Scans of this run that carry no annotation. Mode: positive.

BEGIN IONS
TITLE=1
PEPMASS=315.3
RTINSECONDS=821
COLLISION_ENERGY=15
67.1 11
69.1 18
71.1 18
79.1 22
80.1 21
81.1 19
91.1 42
93.1 41
97.1 16
116.1 11
117.1 10
121.1 100
127.9 10
131.1 10
139.1 90
139.4 17
149.1 30
161.1 18
185.1 12
186.1 17
193.0 14
216.2 15
217.2 11
242.2 14
259.2 16
278.1 12
286.2 20
315.1 11
END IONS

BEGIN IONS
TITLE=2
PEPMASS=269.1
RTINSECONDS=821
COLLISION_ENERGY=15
54.9 5
80.4 4
137.0 5
152.1 7
158.2 8
165.1 4
165.1 3
184.0 38
193.1 4
197.1 27
198.1 4
212.0 3
213.1 53
214.1 7
215.0 4
225.1 26
226.1 9
226.1 6
238.1 5
239.1 9
239.1 3
240.1 11
241.1 73
242.1 12
243.1 5
253.1 11
254.1 7
269.1 100
END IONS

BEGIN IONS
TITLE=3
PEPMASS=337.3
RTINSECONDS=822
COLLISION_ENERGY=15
54.8 5
93.1 9
110.1 10
115.3 5
139.1 6
141.1 5
151.1 7
152.5 9
161.1 10
164.2 6
170.1 9
179.0 10
188.1 15
204.1 5
212.2 6
219.3 6
240.0 7
240.9 11
246.2 6
252.0 10
254.0 8
255.1 6
268.0 7
278.2 6
320.3 6
323.2 6
332.5 5
337.3 100
END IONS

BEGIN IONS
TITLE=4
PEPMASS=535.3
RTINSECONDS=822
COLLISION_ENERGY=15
147.1 3
148.1 4
177.0 3
179.0 85
180.0 19
181.0 10
193.0 11
195.0 15
197.0 3
239.0 3
253.0 60
254.0 14
254.0 6
255.1 100
256.0 4
256.1 29
257.1 13
259.1 2
271.0 5
273.1 6
281.1 5
281.1 2
282.1 2
295.1 5
297.1 23
298.1 12
299.1 5
415.2 5
END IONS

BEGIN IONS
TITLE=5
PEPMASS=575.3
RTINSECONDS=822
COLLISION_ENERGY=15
77.0 3
95.1 2
153.0 1
187.1 1
223.1 2
234.9 1
257.1 2
313.2 2
321.2 2
342.6 2
381.2 2
420.1 1
442.3 1
449.8 1
461.0 2
462.4 2
480.3 1
497.3 1
514.8 1
523.3 1
545.5 3
559.4 1
575.1 11
575.2 1
575.3 100
575.4 2
575.4 3
575.7 2
END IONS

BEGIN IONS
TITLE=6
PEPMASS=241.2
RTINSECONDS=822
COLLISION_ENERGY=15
55.5 20
71.4 21
121.0 24
129.1 29
130.7 24
150.9 43
151.1 24
151.4 38
152.1 46
153.1 37
154.0 31
161.0 27
161.1 32
165.0 57
172.1 60
179.9 32
182.0 35
184.0 73
184.1 61
185.1 38
193.0 71
198.1 21
212.0 24
213.1 28
225.1 30
227.0 35
228.0 36
241.1 100
END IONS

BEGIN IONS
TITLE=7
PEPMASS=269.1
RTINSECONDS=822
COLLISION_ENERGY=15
152.1 7
157.1 3
158.2 20
159.1 3
165.1 7
184.0 23
185.1 8
193.1 3
196.0 4
197.1 23
198.1 4
210.1 5
211.1 6
212.0 9
213.1 24
213.1 30
221.1 3
224.0 3
225.1 35
226.1 19
238.1 4
239.1 9
240.1 9
241.1 80
242.1 7
253.1 7
253.1 3
269.1 100
END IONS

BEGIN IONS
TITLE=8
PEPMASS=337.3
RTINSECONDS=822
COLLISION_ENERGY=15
82.1 7
98.1 5
106.0 5
134.0 10
134.1 6
137.9 4
155.1 4
179.0 18
179.0 4
186.0 5
191.1 18
205.0 4
212.1 8
225.5 5
233.7 16
251.2 6
253.0 4
253.1 5
262.0 4
272.1 8
288.5 5
297.6 4
308.1 6
322.3 4
323.3 7
332.9 4
337.1 6
337.3 100
END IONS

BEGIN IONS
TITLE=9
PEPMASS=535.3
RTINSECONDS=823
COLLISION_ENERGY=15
147.1 3
177.0 2
179.0 60
180.0 16
181.0 8
193.0 3
193.1 2
195.0 9
253.0 55
254.0 15
255.1 100
256.1 28
257.1 14
271.0 3
271.1 3
273.1 3
281.1 5
282.1 3
297.1 21
298.1 13
299.1 3
373.1 3
415.2 5
503.1 3
END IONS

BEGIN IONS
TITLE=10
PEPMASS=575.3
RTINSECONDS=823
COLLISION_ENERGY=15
74.7 1
115.1 1
121.1 2
129.6 2
135.0 1
180.6 1
202.1 2
227.1 1
244.1 2
253.2 2
302.8 2
311.0 1
388.2 1
416.1 1
427.3 1
447.3 1
465.1 1
502.1 2
503.4 1
535.3 1
546.1 1
559.3 2
575.1 2
575.3 100
575.4 2
575.4 5
575.5 1
575.6 2
END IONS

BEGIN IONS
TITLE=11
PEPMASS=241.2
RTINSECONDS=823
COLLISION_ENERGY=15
77.0 23
83.1 19
93.0 33
97.1 26
105.1 24
107.1 22
116.0 44
137.1 21
152.1 18
163.3 19
164.1 29
165.0 21
179.0 39
184.0 24
186.1 35
189.1 20
189.1 65
191.0 69
193.0 84
196.6 21
200.1 45
204.1 24
211.1 33
213.1 36
224.0 37
225.0 23
226.1 42
241.1 100
END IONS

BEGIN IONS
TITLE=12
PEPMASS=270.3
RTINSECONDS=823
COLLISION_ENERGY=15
62.0 5
71.1 12
72.2 4
86.7 6
99.8 5
121.7 5
158.2 38
159.2 7
178.1 6
184.0 11
197.1 10
199.1 4
209.1 5
213.1 10
213.1 8
214.1 12
215.0 7
225.1 17
225.1 8
226.1 11
228.1 5
241.1 21
242.1 19
242.1 6
243.1 10
255.1 4
270.1 22
270.3 100
END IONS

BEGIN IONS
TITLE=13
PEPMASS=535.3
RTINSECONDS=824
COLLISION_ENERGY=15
147.1 3
179.0 59
180.0 19
181.0 7
193.0 6
195.0 2
195.0 11
253.0 63
254.0 21
255.1 100
256.1 20
257.1 13
271.1 5
273.1 5
281.1 11
297.1 22
298.1 9
299.1 5
331.1 2
374.2 2
415.2 4
453.8 3
END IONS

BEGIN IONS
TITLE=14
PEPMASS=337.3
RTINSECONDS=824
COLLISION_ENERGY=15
91.5 9
120.1 9
138.6 8
142.0 31
151.0 23
161.1 11
185.1 8
187.1 9
190.3 9
212.1 10
216.1 14
217.9 9
225.7 10
239.1 18
247.1 13
247.2 8
251.2 11
254.0 13
256.5 17
267.0 11
283.2 11
283.6 12
292.5 15
321.1 16
323.9 11
337.2 9
337.2 9
337.3 100
END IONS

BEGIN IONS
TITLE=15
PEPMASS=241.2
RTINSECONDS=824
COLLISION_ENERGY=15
75.7 18
81.1 15
94.1 34
98.0 8
108.1 16
119.1 19
120.1 17
131.1 9
139.1 10
142.1 16
144.1 7
159.1 8
163.0 9
163.1 6
173.1 7
175.1 9
193.0 100
195.0 16
196.0 7
197.1 14
197.1 8
198.8 8
211.0 8
212.0 8
213.1 9
223.8 25
225.1 8
241.1 13
END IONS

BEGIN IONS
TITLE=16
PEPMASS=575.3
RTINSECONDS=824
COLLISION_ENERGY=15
115.1 2
122.1 1
159.0 2
187.1 3
196.2 1
206.1 2
235.0 1
249.9 1
263.3 2
268.7 1
296.2 2
343.1 1
360.0 2
427.3 2
438.1 1
449.5 2
455.9 2
457.2 1
494.2 2
506.5 2
518.2 1
538.3 2
540.5 2
559.5 2
575.1 1
575.3 100
575.4 1
575.5 2
END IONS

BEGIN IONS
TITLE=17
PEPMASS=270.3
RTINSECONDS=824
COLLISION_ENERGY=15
71.1 11
157.7 3
158.2 42
159.2 7
166.1 6
168.9 5
180.0 7
184.0 3
184.1 6
185.1 9
197.1 12
198.1 7
213.1 22
214.1 7
215.0 6
215.1 4
225.1 4
226.0 3
226.1 4
226.1 6
227.1 4
239.1 6
240.1 5
240.3 4
241.1 16
242.1 22
270.1 21
270.3 100
END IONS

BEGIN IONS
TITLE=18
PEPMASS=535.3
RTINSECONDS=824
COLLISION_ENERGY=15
177.0 3
179.0 93
180.0 17
181.0 11
193.0 8
195.0 12
207.0 2
239.0 3
253.0 52
254.0 20
255.1 100
256.1 33
257.1 12
271.0 4
273.0 2
273.1 4
281.1 11
295.1 3
296.1 3
297.1 34
298.1 20
299.1 3
318.8 3
331.1 4
373.1 2
373.1 2
415.2 8
535.2 4
END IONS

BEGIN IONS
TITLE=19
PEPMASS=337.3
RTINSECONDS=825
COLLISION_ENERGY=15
115.1 7
117.1 15
125.8 6
150.1 7
162.2 65
177.1 7
177.9 11
179.0 12
199.1 6
200.6 11
201.1 9
210.9 8
228.1 6
237.2 10
242.7 6
253.0 6
253.0 15
254.0 8
255.1 9
264.3 15
271.7 9
299.2 7
308.2 8
322.2 10
322.3 9
337.3 100
337.3 13
337.4 7
END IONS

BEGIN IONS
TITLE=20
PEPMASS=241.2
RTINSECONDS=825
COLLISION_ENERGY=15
79.1 35
99.1 40
105.1 20
111.1 21
127.7 39
131.1 41
154.1 30
157.1 20
161.1 46
175.1 41
177.1 35
178.0 30
179.0 47
184.0 44
185.1 40
193.0 100
194.1 23
195.0 27
197.5 27
199.1 28
200.1 27
211.0 27
212.5 17
213.1 39
225.1 36
226.1 21
241.1 24
241.3 43
END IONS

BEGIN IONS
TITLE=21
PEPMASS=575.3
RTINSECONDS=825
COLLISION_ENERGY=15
53.3 2
67.1 3
73.0 2
105.1 1
142.1 2
177.1 1
187.1 2
195.0 2
205.1 2
271.1 1
283.3 1
321.2 3
389.2 1
403.2 2
411.4 2
443.7 2
446.3 2
447.3 2
453.8 2
482.2 2
558.4 3
560.3 2
570.6 2
572.2 2
575.2 7
575.3 100
575.4 2
575.5 2
END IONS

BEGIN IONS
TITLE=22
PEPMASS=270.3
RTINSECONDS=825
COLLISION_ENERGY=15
57.1 7
84.0 7
88.2 15
101.3 8
126.0 7
152.1 9
158.2 28
165.1 16
184.0 8
185.1 22
197.1 8
198.1 16
211.1 7
213.1 39
214.1 22
215.0 12
225.1 10
226.1 17
241.1 12
241.1 13
242.1 29
243.1 10
243.1 8
244.1 10
253.4 7
270.1 32
270.1 13
270.3 100
END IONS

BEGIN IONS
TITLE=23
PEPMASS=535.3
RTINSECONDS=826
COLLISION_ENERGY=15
147.1 3
163.0 3
179.0 88
180.0 18
181.0 14
193.0 7
195.0 11
195.0 5
197.0 3
253.0 66
254.0 16
255.1 100
256.1 30
257.0 10
257.1 5
258.0 3
271.0 3
273.1 4
281.1 6
281.1 3
295.1 4
297.1 27
298.1 6
299.1 6
327.0 3
373.1 4
415.1 3
415.2 8
END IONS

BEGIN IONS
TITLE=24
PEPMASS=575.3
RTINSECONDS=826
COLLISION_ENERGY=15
113.1 1
129.0 2
181.3 1
196.0 1
207.1 2
208.0 1
293.3 2
354.9 2
374.8 1
383.4 1
385.4 1
389.2 1
403.9 2
410.0 1
433.4 2
446.2 1
464.5 2
485.9 1
508.9 2
521.7 1
531.4 2
543.1 2
559.3 3
565.7 1
566.5 1
575.1 6
575.3 100
575.4 2
END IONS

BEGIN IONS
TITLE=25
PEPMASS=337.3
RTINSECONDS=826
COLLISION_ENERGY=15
62.9 27
76.6 41
81.1 21
88.0 39
135.1 28
149.1 32
151.1 26
158.1 38
181.0 37
212.8 23
224.1 46
243.2 35
251.0 34
251.1 89
253.0 22
253.0 32
254.0 29
255.2 22
271.0 34
272.2 34
276.1 29
282.3 31
295.2 21
297.3 28
314.4 26
324.2 57
337.3 100
337.3 25
END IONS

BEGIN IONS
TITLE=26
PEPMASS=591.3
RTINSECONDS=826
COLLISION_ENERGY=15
225.0 11
266.2 13
269.8 10
309.4 17
309.4 10
316.9 9
344.1 12
347.9 10
384.4 10
406.3 9
411.3 14
418.1 10
420.3 11
441.8 10
481.1 16
491.4 9
539.6 18
541.8 8
551.4 8
575.1 60
575.2 56
576.1 10
576.2 10
591.3 100
591.4 11
591.4 10
591.5 12
591.5 13
END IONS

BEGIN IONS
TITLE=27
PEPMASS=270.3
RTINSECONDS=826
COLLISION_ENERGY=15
71.1 14
95.1 11
96.7 13
143.1 17
153.1 13
158.2 25
158.2 19
165.1 39
166.1 21
184.0 34
185.1 46
197.1 17
197.1 18
209.1 12
213.1 70
214.1 17
225.1 58
226.1 40
227.0 14
240.1 18
241.1 31
241.1 31
242.1 26
242.1 26
254.1 28
270.1 100
270.3 59
270.3 82
END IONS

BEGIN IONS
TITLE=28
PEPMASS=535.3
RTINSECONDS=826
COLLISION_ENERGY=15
179.0 91
180.0 16
181.0 9
193.0 5
195.0 11
253.0 67
254.0 15
255.1 100
256.1 25
257.0 13
271.0 4
273.1 4
281.1 9
282.1 3
295.1 3
297.1 23
298.1 4
298.1 4
299.1 2
415.2 3
END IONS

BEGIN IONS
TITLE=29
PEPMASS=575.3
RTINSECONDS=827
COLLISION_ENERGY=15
203.1 2
207.7 1
224.9 2
235.0 1
285.2 2
325.1 1
350.5 1
351.2 1
366.8 1
413.3 3
413.6 1
441.4 1
451.8 1
459.4 1
477.9 2
481.1 1
520.3 2
535.3 2
557.1 1
559.3 2
573.0 1
575.1 4
575.3 100
575.4 2
575.4 1
575.4 2
575.5 1
575.5 2
END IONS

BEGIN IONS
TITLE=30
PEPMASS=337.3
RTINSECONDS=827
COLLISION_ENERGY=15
81.1 12
93.1 20
108.0 10
109.1 10
132.1 26
133.1 14
136.1 9
139.1 11
142.0 13
167.1 14
175.1 15
177.1 14
179.1 13
179.6 9
181.0 20
183.1 13
193.0 10
237.1 13
247.1 32
255.1 13
256.1 21
265.3 17
281.6 17
283.0 21
293.1 16
299.0 10
337.1 12
337.3 100
END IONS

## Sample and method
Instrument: Waters SYNAPT G2-S
